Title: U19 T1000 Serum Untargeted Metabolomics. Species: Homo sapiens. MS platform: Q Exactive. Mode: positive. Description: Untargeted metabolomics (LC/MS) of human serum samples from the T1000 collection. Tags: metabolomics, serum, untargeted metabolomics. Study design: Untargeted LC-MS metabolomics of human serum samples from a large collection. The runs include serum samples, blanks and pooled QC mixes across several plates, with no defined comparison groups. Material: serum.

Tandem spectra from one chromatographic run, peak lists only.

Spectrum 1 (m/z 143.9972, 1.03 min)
(56.9653 2.6) (72.0812 2.6) (84.9599 100.0) (100.1122 20.3) (102.9705 15.1) (114.1155 9.9) (120.9811 4.1) (121.9665 3.9) (125.9866 2.6)

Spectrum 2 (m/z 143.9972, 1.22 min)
(56.9653 2.3) (72.0811 3.3) (84.9599 100.0) (98.0602 2.3) (100.1122 19.2) (102.9705 13.5) (114.1154 12.2) (120.9812 3.9) (121.9664 4.2) (125.9866 2.2)

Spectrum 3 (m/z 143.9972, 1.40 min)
(72.0812 2.7) (84.9599 100.0) (98.0603 2.1) (100.1122 17.7) (102.9705 15.8) (114.1154 12.2) (120.9812 3.9) (121.9665 4.0) (125.9867 2.8)

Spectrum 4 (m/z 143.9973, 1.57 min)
(72.0811 2.9) (84.9599 100.0) (100.1122 16.2) (102.9705 13.6) (114.1154 12.7) (120.9811 3.5) (121.9665 4.5) (125.9867 2.5)

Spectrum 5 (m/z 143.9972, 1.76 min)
(72.0811 3.5) (81.0700 3.0) (84.9599 100.0) (98.0602 2.2) (100.1122 16.4) (102.9705 15.1) (114.1154 11.0) (120.9812 4.5) (121.9666 3.5) (125.9866 2.9)

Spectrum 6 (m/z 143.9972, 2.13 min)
(72.0811 4.0) (84.9599 100.0) (85.0762 2.5) (98.0602 2.7) (100.1122 28.8) (102.9704 12.8) (114.1154 16.7) (120.9812 3.9) (121.9665 7.3) (125.9866 2.2)

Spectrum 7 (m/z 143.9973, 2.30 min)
(72.0811 4.1) (84.9599 100.0) (98.0601 2.3) (100.1122 35.4) (102.9705 14.1) (114.1154 20.1) (120.0239 2.5) (120.9812 4.2) (121.9665 8.9) (125.9865 2.6)

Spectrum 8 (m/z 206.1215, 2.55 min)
(58.0657 4.4) (80.9481 5.1) (84.9599 78.9) (102.9704 9.1) (108.0481 13.5) (125.9866 21.1) (142.1231 100.0) (143.1264 8.3) (143.9972 30.4) (206.1186 4.7)

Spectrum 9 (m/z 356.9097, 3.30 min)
(57.8945 4.7) (58.0656 4.9) (61.9414 4.0) (70.9387 4.2) (75.9974 5.0) (90.9767 100.0) (220.9348 73.2) (233.1166 5.9) (266.2114 5.5) (288.9220 33.1)

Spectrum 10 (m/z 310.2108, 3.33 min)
(81.0702 4.1) (85.0286 39.8) (86.0860 4.1) (93.0700 4.8) (123.0419 4.2) (160.0688 9.2) (177.9255 4.1) (177.9795 4.1) (250.1780 100.0) (251.1812 12.8)

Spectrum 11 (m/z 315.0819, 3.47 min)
(62.9821 4.4) (211.0710 8.9) (239.0657 64.6) (239.0918 4.3) (240.0696 10.1) (257.0765 7.8) (257.1152 25.0) (283.0557 100.0) (284.0594 10.7) (315.0811 19.6)

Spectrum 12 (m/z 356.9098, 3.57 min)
(90.9768 100.0) (92.8564 3.5) (144.9239 3.4) (155.9533 3.5) (179.1064 3.7) (220.9350 55.1) (221.9386 3.7) (278.7474 3.9) (288.9218 18.8) (314.1503 4.9)

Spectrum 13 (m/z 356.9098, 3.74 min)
(80.9482 6.5) (90.9768 100.0) (91.8910 4.9) (220.9346 79.7) (259.1197 6.8) (260.1226 8.3) (288.9214 36.9) (306.0742 12.4) (308.0702 5.6) (347.1646 5.2)

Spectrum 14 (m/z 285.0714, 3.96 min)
(62.9823 5.4) (80.9481 9.0) (91.8906 3.1) (95.0855 3.3) (97.0649 2.8) (192.8282 3.0) (241.0815 100.0) (242.0848 10.3) (251.1637 2.8) (285.0713 58.9)

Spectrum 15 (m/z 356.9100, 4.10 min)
(80.9482 5.2) (90.9768 100.0) (91.8900 5.2) (91.8926 4.3) (214.0202 4.3) (220.9349 61.3) (222.0858 4.1) (288.9220 26.5) (301.2765 4.4) (306.1544 4.8)

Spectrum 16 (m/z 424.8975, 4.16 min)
(80.9480 11.2) (82.0081 4.6) (90.9768 100.0) (142.8266 4.6) (146.9544 5.4) (172.0329 4.9) (220.9350 45.0) (288.9221 32.5) (303.2044 5.1) (415.1502 6.3)

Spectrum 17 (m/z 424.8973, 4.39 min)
(65.9738 3.9) (74.9803 3.9) (80.9480 5.8) (90.9768 100.0) (174.1809 3.8) (220.9349 71.7) (225.2811 4.7) (277.0661 4.2) (288.9220 25.4) (361.4125 5.2)

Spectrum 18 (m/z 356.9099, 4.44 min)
(80.9481 9.8) (90.9768 100.0) (91.8918 5.7) (135.0139 3.4) (156.1186 3.5) (166.1873 3.1) (220.9349 70.6) (241.1463 3.0) (288.9226 23.5) (309.2068 3.5)

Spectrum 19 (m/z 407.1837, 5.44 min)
(64.9780 8.1) (80.9480 15.8) (84.0523 6.0) (90.9768 60.7) (91.8905 13.7) (91.8930 6.4) (135.0033 12.2) (220.9349 21.0) (225.9560 6.0) (407.1834 100.0)

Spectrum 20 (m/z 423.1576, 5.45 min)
(80.9481 7.0) (82.9452 14.4) (90.9768 100.0) (91.8908 6.0) (158.9642 13.5) (220.9349 59.0) (288.9225 39.6) (317.6972 4.2) (357.1486 8.5) (388.1765 4.8)

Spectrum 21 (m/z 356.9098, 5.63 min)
(80.9482 5.9) (90.9768 100.0) (95.0857 3.2) (167.2162 3.2) (217.8186 3.4) (220.9349 53.3) (224.7823 3.2) (288.9225 27.6) (289.9256 4.6) (320.2565 6.9)

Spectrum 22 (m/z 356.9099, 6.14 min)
(80.9480 4.9) (90.9768 100.0) (91.8911 5.3) (103.0072 4.7) (163.0038 5.1) (220.9349 50.4) (288.9220 26.3) (315.0009 5.8) (335.1362 5.0) (347.7015 4.7)

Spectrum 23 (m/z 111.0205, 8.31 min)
(58.0657 6.8) (69.0452 2.9) (70.0656 3.9) (77.9991 3.0) (87.0043 26.3) (88.0044 100.0) (89.0021 45.3) (96.0094 2.9) (97.0098 42.8) (98.0074 17.3)

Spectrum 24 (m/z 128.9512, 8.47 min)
(60.0449 2.8) (77.9991 13.6) (84.0811 2.4) (86.0066 7.1) (86.9560 3.2) (87.0042 100.0) (88.9527 13.5) (96.0094 7.6) (111.9687 4.6) (113.9640 54.3)

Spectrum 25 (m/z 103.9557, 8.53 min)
(58.0657 100.0) (59.0690 6.7) (60.0561 9.8) (62.9296 45.5) (64.9565 3.0) (85.8844 3.7)

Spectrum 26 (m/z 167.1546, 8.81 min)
(84.9599 100.0) (102.9705 14.8) (120.9811 3.6) (125.9866 5.2) (143.9972 4.9) (146.0303 2.3) (167.1546 12.2)
